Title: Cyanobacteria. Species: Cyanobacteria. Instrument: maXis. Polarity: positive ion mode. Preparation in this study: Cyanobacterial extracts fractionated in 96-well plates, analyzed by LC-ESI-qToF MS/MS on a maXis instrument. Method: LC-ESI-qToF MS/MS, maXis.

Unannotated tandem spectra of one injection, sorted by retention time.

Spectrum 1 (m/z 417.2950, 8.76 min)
#mz	Int.
143.0925	11
193.1184	17
237.1088	11
294.2129	10
353.1515	11
370.6854	11
380.1623	9
415.2751	13
415.3378	10
417.2980	100

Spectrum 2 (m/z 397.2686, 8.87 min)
#mz	Int.
111.1152	6
162.9771	7
231.0858	7
260.8965	6
349.8604	6
353.2449	6
355.2642	8
377.3231	6
395.2500	12
397.2710	100

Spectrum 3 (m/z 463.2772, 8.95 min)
#mz	Int.
133.1158	74
169.8256	100
242.2819	89
328.7037	75
379.2629	87
402.2084	98
423.1423	85
441.3739	91
445.3712	79
452.3231	83

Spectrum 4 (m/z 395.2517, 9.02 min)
#mz	Int.
123.1151	4
137.0964	4
173.1324	4
227.0897	4
245.0893	4
313.1586	4
345.9493	4
373.2340	5
393.2093	26
395.2553	100

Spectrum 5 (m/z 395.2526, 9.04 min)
#mz	Int.
90.9728	2
143.0260	1
157.0123	2
189.0455	1
207.1734	2
227.1136	1
313.1268	2
327.2337	3
393.2077	11
395.2562	100

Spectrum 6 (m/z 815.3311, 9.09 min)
#mz	Int.
116.0541	11
172.1165	36
285.0301	6
286.0242	4
439.1327	100
440.1366	32
441.1311	82
441.2951	5
442.1336	22
443.1263	8

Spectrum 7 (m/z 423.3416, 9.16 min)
#mz	Int.
142.9401	10
220.9333	10
288.9154	9
313.2038	11
375.3661	14
378.2400	10
419.7673	9
420.2708	9
421.2052	12
423.3443	100

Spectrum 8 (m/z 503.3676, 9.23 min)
#mz	Int.
44.9548	9
153.0531	9
172.1389	10
228.9678	9
237.1484	9
271.1593	10
381.1901	9
437.2825	9
454.3018	10
503.3718	100

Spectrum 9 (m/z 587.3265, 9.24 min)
#mz	Int.
119.0859	9
128.1376	9
148.0722	9
194.1106	8
220.0736	9
282.1741	8
366.2396	16
367.2113	14
584.4097	11
587.3304	100

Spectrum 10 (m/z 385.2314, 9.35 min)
#mz	Int.
149.1320	8
209.0764	8
330.3578	9
331.2771	8
341.1903	8
347.2454	8
364.2767	9
371.2294	10
383.3718	14
385.2332	100

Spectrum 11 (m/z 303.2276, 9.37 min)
#mz	Int.
121.1029	5
123.1149	5
143.0996	5
169.0251	6
199.9873	5
259.2029	5
285.1834	6
301.1282	16
301.2204	8
303.2284	100

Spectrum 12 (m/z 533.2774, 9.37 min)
#mz	Int.
233.1132	14
256.2676	32
259.1310	38
316.1979	100
343.2246	17
407.0543	20
530.4015	15
531.3459	17
531.3762	19
533.2812	49

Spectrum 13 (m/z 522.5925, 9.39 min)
#mz	Int.
149.0569	3
190.1196	4
281.2289	3
317.2109	4
335.2065	3
455.2764	4
479.2728	8
480.2626	4
520.3699	3
522.5970	100

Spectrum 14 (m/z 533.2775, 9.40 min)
#mz	Int.
192.1085	13
250.1306	16
256.2590	15
259.1323	16
315.1891	26
316.2039	46
343.2132	13
391.1001	14
407.0461	16
533.2815	100

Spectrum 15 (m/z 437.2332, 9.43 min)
#mz	Int.
121.0987	8
135.0005	9
173.0748	12
193.0253	14
288.9769	10
331.1761	9
433.7941	9
434.2930	16
435.2912	16
437.2371	100

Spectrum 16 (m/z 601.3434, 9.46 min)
#mz	Int.
174.0883	7
212.9788	8
219.0663	9
367.2222	10
380.2568	35
445.2112	10
532.3326	8
537.3441	8
540.3605	10
601.3469	100

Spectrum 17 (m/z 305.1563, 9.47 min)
#mz	Int.
163.1398	6
200.0435	6
221.1493	6
235.1634	6
286.2766	5
303.1100	5
303.2296	11
305.1557	100

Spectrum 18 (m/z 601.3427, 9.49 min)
#mz	Int.
220.0748	7
253.1603	6
287.1591	7
326.2794	6
327.2218	6
336.9253	7
367.2250	9
380.2542	23
534.2759	7
601.3442	100

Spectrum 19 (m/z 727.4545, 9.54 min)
#mz	Int.
184.8918	11
226.9509	11
288.9232	10
305.1383	11
356.0583	9
408.9193	10
425.8837	11
430.9208	9
456.2447	10
727.4583	100

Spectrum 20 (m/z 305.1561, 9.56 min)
#mz	Int.
153.0007	7
153.1262	7
236.8838	10
242.0663	7
245.0320	8
259.1183	8
291.1954	9
303.1089	9
303.1441	10
305.1563	100

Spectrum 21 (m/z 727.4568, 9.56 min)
#mz	Int.
212.1078	11
226.9581	11
229.1022	10
249.9217	9
252.8704	10
288.9247	11
657.3827	11
660.7958	12
725.4202	11
727.4528	100

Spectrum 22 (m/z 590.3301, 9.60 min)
#mz	Int.
179.1312	8
243.0763	10
244.0799	15
318.9299	6
369.2420	17
370.2465	8
371.2453	7
452.1724	6
587.4031	10
590.3303	100

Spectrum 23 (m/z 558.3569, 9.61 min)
#mz	Int.
79.9291	11
157.1045	11
173.0790	11
245.1189	16
288.9235	11
323.2337	10
471.2414	9
499.2753	9
527.3283	10
558.3535	100

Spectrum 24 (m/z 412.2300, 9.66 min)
#mz	Int.
52.8929	10
211.1725	8
285.2933	8
329.2616	9
364.1918	10
369.2562	12
381.3373	10
393.1827	9
410.4615	9
412.2317	100

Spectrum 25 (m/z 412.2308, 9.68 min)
#mz	Int.
137.1003	6
202.9974	7
207.0175	6
214.1353	6
224.0519	6
244.0484	6
308.1519	6
313.1215	6
371.1547	10
412.2325	100

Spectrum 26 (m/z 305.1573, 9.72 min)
#mz	Int.
95.0861	8
130.8836	8
137.1338	11
151.1585	7
187.1420	8
191.1465	12
251.1989	9
263.1138	7
303.1396	9
305.1577	100

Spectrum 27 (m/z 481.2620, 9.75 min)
#mz	Int.
113.0571	8
155.9758	7
195.1309	8
277.9197	7
343.9180	8
345.9877	9
441.2375	8
441.2949	10
446.2802	9
481.2613	100

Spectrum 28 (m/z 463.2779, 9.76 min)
#mz	Int.
123.0834	46
185.0952	47
195.1865	83
206.1051	59
317.8114	47
393.2018	47
434.2599	78
442.3667	47
461.3128	47
463.2779	100

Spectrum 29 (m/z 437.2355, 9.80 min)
#mz	Int.
98.9845	9
252.8745	9
302.1729	10
327.1234	12
371.1778	9
374.2780	10
381.1231	14
393.2216	9
399.2487	14
437.2326	100

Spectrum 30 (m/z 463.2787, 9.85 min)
#mz	Int.
177.1129	61
181.1692	72
242.9275	62
324.8816	89
377.7162	64
385.2444	69
387.4308	83
423.3282	61
446.3339	100
461.3842	78

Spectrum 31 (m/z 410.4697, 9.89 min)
#mz	Int.
97.0108	8
133.9890	9
218.9257	9
224.0506	9
245.0599	8
258.0367	13
260.0399	9
294.0886	8
353.2845	9
410.4698	100

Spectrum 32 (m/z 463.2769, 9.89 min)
#mz	Int.
226.9438	24
306.8887	24
326.0735	25
329.2325	31
394.2075	51
400.2332	30
404.2801	28
443.9673	26
461.3231	31
463.2759	100

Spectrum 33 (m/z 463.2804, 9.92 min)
#mz	Int.
116.0517	26
133.0807	20
147.1213	22
198.9888	22
226.9667	21
265.1848	19
271.1219	22
308.8931	20
393.2060	32
463.2793	100

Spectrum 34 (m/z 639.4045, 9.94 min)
#mz	Int.
226.9528	13
283.2735	9
306.3071	9
308.9142	9
347.1033	8
373.1591	10
569.3136	24
571.4335	9
607.3968	10
639.4078	100

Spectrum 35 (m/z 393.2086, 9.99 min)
#mz	Int.
205.1582	9
234.8516	8
289.2293	8
325.0542	9
333.1984	8
346.7810	14
353.2550	8
390.2173	9
391.2730	15
393.2099	100

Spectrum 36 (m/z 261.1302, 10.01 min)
#mz	Int.
121.0983	6
124.8983	5
132.9614	5
163.1215	5
164.9309	5
168.1408	6
259.0787	10
259.1983	5
259.2769	7
261.1302	100

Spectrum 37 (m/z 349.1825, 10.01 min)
#mz	Int.
127.1163	10
143.0864	10
157.1038	11
175.1456	11
191.1874	11
195.1196	10
271.2399	10
333.2756	14
334.3033	14
349.1803	100

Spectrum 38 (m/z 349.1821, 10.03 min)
#mz	Int.
119.0876	8
149.1000	8
151.0991	9
158.9702	8
201.1619	9
214.9605	9
259.2402	11
333.2747	17
347.1331	10
349.1836	100

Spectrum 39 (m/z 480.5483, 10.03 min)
#mz	Int.
116.0540	11
133.0993	9
245.0654	9
275.0913	18
354.2657	10
429.2082	11
449.3511	10
478.1826	14
478.5384	12
480.5495	100

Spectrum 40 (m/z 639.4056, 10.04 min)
#mz	Int.
158.9677	9
158.9902	13
226.9515	8
277.1978	10
336.9284	10
362.9249	9
517.3651	9
539.2911	9
637.3560	10
639.4037	100

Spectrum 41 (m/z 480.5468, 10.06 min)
#mz	Int.
184.8875	10
245.1509	11
273.0972	13
345.9113	11
356.1526	10
413.2633	14
415.4686	9
439.3017	10
472.9162	10
480.5491	100

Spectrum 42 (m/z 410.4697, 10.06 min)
#mz	Int.
134.0953	5
136.9586	6
167.9916	6
219.1708	5
258.2866	6
260.0404	7
345.1604	6
408.2870	15
408.4410	6
410.4724	100

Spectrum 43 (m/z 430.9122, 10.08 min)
#mz	Int.
158.9661	7
226.9512	100
227.9595	7
299.1979	8
311.1366	8
320.8640	7
416.2646	13
428.3110	7
429.2448	9
429.3129	14

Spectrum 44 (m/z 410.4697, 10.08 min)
#mz	Int.
158.9731	10
186.2187	10
243.2916	11
260.0521	12
301.1446	14
339.8651	10
344.2483	13
371.2908	11
408.2870	12
410.4720	100

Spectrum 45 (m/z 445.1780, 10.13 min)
#mz	Int.
116.0526	11
218.1032	100
219.1109	23
220.2153	8
226.9513	8
337.2217	9
413.3466	8
442.2436	8
443.2890	12
445.1811	44

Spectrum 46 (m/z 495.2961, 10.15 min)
#mz	Int.
108.0803	5
158.9644	7
226.9516	11
310.1935	5
362.9297	5
415.2818	6
430.9307	5
492.5476	6
493.5468	6
495.3002	100

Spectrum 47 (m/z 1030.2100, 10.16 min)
#mz	Int.
172.1158	100
218.1037	31
219.1072	12
226.9538	12
485.1218	13
486.1224	13
487.1150	14
606.0218	26
607.0231	15
608.0242	15

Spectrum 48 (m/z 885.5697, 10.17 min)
#mz	Int.
226.9487	2
301.1388	3
413.2668	34
414.2691	13
495.3000	100
496.3026	34
497.3052	4
885.5751	5

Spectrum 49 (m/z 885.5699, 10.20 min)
#mz	Int.
226.9502	6
413.2649	48
414.2688	7
415.2716	4
494.5606	4
495.2993	100
496.3011	37
497.3090	8
498.9073	4
885.5729	8

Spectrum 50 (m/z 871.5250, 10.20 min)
#mz	Int.
226.9522	16
413.2668	100
414.2692	30
415.2758	8
480.5486	45
481.2526	7
481.5493	21
482.2604	7
482.5483	8
483.3057	6

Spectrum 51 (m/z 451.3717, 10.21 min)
#mz	Int.
189.0155	3
301.1378	3
413.2655	100
414.2680	22
451.3760	21

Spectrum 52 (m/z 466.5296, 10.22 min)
#mz	Int.
159.9710	9
226.9608	8
244.1277	9
258.0363	23
260.0303	13
270.3179	9
426.2220	12
450.4632	9
463.2925	12
466.5331	100

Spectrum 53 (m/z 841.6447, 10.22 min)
#mz	Int.
226.9516	26
362.9200	10
413.2651	100
414.2669	29
451.3729	62
452.3788	27
455.2708	10
455.3148	13
566.8873	13
702.8686	12

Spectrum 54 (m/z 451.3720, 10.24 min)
#mz	Int.
135.1163	4
226.9490	4
301.1411	10
413.2658	82
414.2687	15
431.2715	5
449.2136	4
449.2834	6
449.3292	8
451.3758	100

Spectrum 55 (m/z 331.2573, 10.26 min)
#mz	Int.
95.0828	7
105.0717	8
167.9940	8
265.9698	7
283.1950	6
293.1769	8
329.0977	7
329.1483	7
329.2264	12
331.2600	100

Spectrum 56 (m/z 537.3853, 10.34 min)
#mz	Int.
158.9673	13
172.1214	12
196.1069	16
226.9577	17
319.2329	13
337.8117	12
339.1933	17
489.8056	14
535.3682	27
537.3900	100

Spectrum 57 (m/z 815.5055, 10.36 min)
#mz	Int.
173.0806	9
226.9491	36
295.9848	9
345.2327	17
413.2645	18
427.2774	10
433.8037	8
544.0421	9
567.9235	9
815.5142	100

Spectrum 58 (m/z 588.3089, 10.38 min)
#mz	Int.
260.0758	100
262.0771	20
351.2253	24
352.2329	14
524.3552	14
525.3571	13
573.4049	12
585.3699	16
586.3824	36
588.3091	15

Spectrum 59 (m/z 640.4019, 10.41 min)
#mz	Int.
158.9639	26
199.1674	14
239.1792	15
247.1287	13
295.1263	13
359.2500	14
407.0213	16
515.9849	15
604.3945	17
640.4099	100

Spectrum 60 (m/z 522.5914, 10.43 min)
#mz	Int.
172.1152	2
172.1629	1
184.8884	1
185.8911	1
270.3145	5
320.8647	2
388.8461	3
455.2624	1
482.2153	2
522.5968	100

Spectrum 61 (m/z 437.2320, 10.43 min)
#mz	Int.
157.1226	7
172.1133	7
184.8911	7
191.0185	7
197.1170	7
246.1007	14
300.9663	7
320.8646	9
419.3334	7
437.2347	100

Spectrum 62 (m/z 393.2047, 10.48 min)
#mz	Int.
120.0178	6
150.0262	5
223.0250	6
280.9168	5
281.2704	5
311.1176	6
390.2565	6
390.3705	5
391.2596	5
393.2085	100

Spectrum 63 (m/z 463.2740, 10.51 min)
#mz	Int.
120.9877	84
158.9642	95
172.1216	84
182.8922	89
215.8681	96
226.9548	84
228.9601	82
418.2919	100
460.3337	88
461.3376	88

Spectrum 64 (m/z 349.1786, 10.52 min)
#mz	Int.
154.9948	5
160.1302	7
206.0988	5
207.0998	6
293.1640	5
306.2751	6
346.2580	6
346.8729	5
347.1620	12
349.1820	100

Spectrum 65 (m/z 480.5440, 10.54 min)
#mz	Int.
98.0966	2
164.0099	3
226.9487	4
264.0543	3
320.0264	4
417.2331	3
441.2982	9
442.3174	4
464.5185	3
480.5497	100

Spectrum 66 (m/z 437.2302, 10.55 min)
#mz	Int.
135.1190	6
139.1386	6
184.8873	9
196.1127	13
320.8669	8
351.1330	6
434.3264	6
435.3279	6
435.3704	8
437.2353	100

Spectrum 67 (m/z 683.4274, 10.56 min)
#mz	Int.
116.0570	10
122.0952	14
125.0640	10
158.9635	11
226.9498	13
507.2845	10
613.3400	23
614.3374	11
681.4474	12
683.4354	100

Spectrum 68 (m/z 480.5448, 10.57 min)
#mz	Int.
141.0557	3
172.1238	2
215.0905	2
226.9556	4
238.0418	2
318.0168	2
416.2479	3
441.2949	9
442.2914	3
480.5509	100

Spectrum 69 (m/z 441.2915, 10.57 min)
#mz	Int.
171.0681	10
238.9145	9
260.0437	9
261.1447	9
284.8690	11
315.1065	10
351.2000	10
438.2364	14
439.2361	15
441.2945	100

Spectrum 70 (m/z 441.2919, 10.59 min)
#mz	Int.
173.0152	6
179.1090	6
226.9493	14
258.0357	6
306.8954	6
438.2385	9
438.3790	5
439.2420	9
439.2780	5
441.2953	100

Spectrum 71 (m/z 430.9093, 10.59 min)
#mz	Int.
158.9627	20
207.1770	7
226.9506	100
259.8801	8
374.2634	7
387.2347	8
415.2460	10
428.2898	12
429.1619	7
429.2196	13

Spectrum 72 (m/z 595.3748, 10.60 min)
#mz	Int.
184.8911	21
252.8759	15
362.9289	14
456.8445	14
525.2896	20
525.3552	16
550.7510	15
592.3332	20
592.4003	15
595.3820	100

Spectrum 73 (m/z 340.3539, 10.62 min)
#mz	Int.
147.0769	5
179.0613	4
192.9046	4
234.8690	5
235.1191	4
271.1213	5
278.8526	4
279.1484	6
306.8885	4
340.3578	100

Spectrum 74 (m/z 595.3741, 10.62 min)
#mz	Int.
184.8867	11
189.0902	11
226.9496	19
322.8080	12
362.9518	13
525.2946	15
525.3632	11
539.3513	11
593.3289	15
595.3792	100

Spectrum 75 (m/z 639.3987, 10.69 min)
#mz	Int.
226.9528	36
232.1320	12
355.2090	12
403.2282	11
456.1248	11
553.2918	11
569.3177	13
636.4148	12
637.3874	13
639.4062	100

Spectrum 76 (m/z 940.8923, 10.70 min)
#mz	Int.
226.9520	47
294.9403	13
362.9330	10
430.9148	10
441.2935	11
465.3279	10
522.5964	100
523.6025	53
524.5998	13
525.4178	9

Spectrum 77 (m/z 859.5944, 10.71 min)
#mz	Int.
156.1413	3
226.9505	7
261.2645	3
320.8632	3
331.9634	2
441.2965	100
442.3006	36
443.3029	12
482.3221	4
566.8846	3

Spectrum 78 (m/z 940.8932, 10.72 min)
#mz	Int.
158.9671	10
226.9515	34
265.9665	25
294.9403	9
473.8456	8
522.5980	100
523.6023	50
524.6006	13
566.8851	9
702.8748	10

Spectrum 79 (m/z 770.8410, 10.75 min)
#mz	Int.
158.9644	57
185.0807	13
226.9522	100
265.9574	18
362.9239	24
430.9144	46
498.9002	67
499.9031	13
566.8821	20
634.8699	26

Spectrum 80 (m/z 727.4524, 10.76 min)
#mz	Int.
155.0268	10
226.9509	12
252.8827	14
311.2210	14
320.8616	15
473.1353	9
585.8892	11
679.4739	10
702.1617	10
727.4584	100

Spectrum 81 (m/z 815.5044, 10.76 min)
#mz	Int.
226.9511	20
389.2812	13
397.1851	12
481.5609	8
498.9131	8
525.8217	13
560.4977	9
658.4091	8
750.8564	8
815.5092	100

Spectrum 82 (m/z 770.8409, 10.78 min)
#mz	Int.
158.9638	30
226.9520	100
227.9478	16
294.9380	13
362.9263	33
430.9109	29
498.8976	41
566.8924	45
634.8794	33
767.4819	12

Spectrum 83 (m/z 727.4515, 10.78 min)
#mz	Int.
226.9531	72
252.8761	48
273.1432	53
320.8663	56
368.2476	50
560.3288	66
660.7955	74
663.4386	52
725.3905	72
725.4330	100

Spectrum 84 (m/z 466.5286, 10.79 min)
#mz	Int.
226.9539	17
265.9634	15
266.0968	27
268.1009	15
278.0974	14
280.0976	16
312.0853	29
463.3039	29
463.7788	16
466.5322	100

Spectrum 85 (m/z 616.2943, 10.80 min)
#mz	Int.
122.0976	16
197.9729	10
226.9505	24
263.1722	12
392.1806	11
508.5581	11
552.2467	11
613.3358	100
614.3467	29
616.3002	60

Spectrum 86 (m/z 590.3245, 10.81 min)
#mz	Int.
173.0841	14
226.9526	17
260.0766	100
262.0697	28
353.2411	16
388.8488	24
525.2916	19
526.3715	39
587.4127	19
590.3329	18

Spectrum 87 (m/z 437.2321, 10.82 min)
#mz	Int.
165.0752	6
184.8895	12
204.1859	6
252.8733	7
300.9659	7
320.8656	18
435.2128	8
435.2769	11
435.3368	7
437.2355	100

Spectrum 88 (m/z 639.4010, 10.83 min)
#mz	Int.
199.0997	9
226.9511	14
254.0670	11
283.2610	19
284.2620	10
467.1461	10
468.1509	11
482.3174	10
637.3737	15
639.4046	100

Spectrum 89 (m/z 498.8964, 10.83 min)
#mz	Int.
158.9646	23
181.1920	8
226.9514	100
227.9548	18
294.9343	17
330.2756	15
362.9272	14
455.3141	10
496.3283	10
496.5537	15

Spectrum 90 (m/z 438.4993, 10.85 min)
#mz	Int.
197.9808	4
214.2737	3
226.9520	4
255.9392	5
265.9616	4
266.7215	3
270.3214	4
315.1562	4
352.9391	3
438.5021	100

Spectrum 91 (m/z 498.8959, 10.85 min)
#mz	Int.
158.9628	41
184.8882	14
226.9517	100
228.9551	18
330.2738	12
333.1312	10
362.9240	31
441.2956	13
497.2269	11
497.3770	10

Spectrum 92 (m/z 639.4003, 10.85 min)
#mz	Int.
167.0676	9
252.8732	9
261.1031	9
265.9619	12
283.2641	25
362.9275	15
368.2382	10
459.3337	9
606.4151	10
639.4088	100

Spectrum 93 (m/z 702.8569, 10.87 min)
#mz	Int.
158.9655	19
200.9571	9
226.9518	75
362.9252	44
419.3083	9
430.9149	100
469.9226	12
498.9057	18
566.8891	16
699.4428	17

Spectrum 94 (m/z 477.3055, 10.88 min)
#mz	Int.
129.9825	45
196.9994	46
221.0997	51
263.1169	56
274.9412	56
441.2620	51
459.2808	70
460.2899	50
475.3215	53
477.3056	100

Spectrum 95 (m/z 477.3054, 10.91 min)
#mz	Int.
173.0489	26
256.2992	35
266.1013	27
270.3097	23
436.9919	29
456.8340	28
459.2817	27
475.1731	26
475.7657	24
477.3052	100

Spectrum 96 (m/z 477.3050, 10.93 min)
#mz	Int.
134.9984	45
170.9090	43
256.3082	77
278.0979	51
312.0856	58
344.9918	43
441.2881	53
459.2787	76
466.4966	45
477.3071	100

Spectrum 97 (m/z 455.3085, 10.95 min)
#mz	Int.
175.0220	85
185.8884	59
232.0289	100
265.9556	55
270.3154	58
329.0801	59
338.3495	65
412.2729	59
453.2137	96
453.7987	67

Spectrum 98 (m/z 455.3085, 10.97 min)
#mz	Int.
175.0172	7
184.8884	8
193.0260	5
218.9160	6
249.0784	5
283.3397	5
411.2759	5
414.3006	5
453.2085	7
455.3138	100

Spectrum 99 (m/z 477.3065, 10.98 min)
#mz	Int.
135.0173	42
217.0827	38
224.1494	39
238.9085	45
266.0977	100
312.0805	53
441.2962	51
475.2981	42
475.3748	66
475.7881	45

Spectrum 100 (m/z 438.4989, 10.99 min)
#mz	Int.
167.0113	1
172.1759	1
242.2834	1
260.0853	1
265.9686	2
304.9771	1
331.1626	1
335.1871	1
436.4020	1
438.5036	100
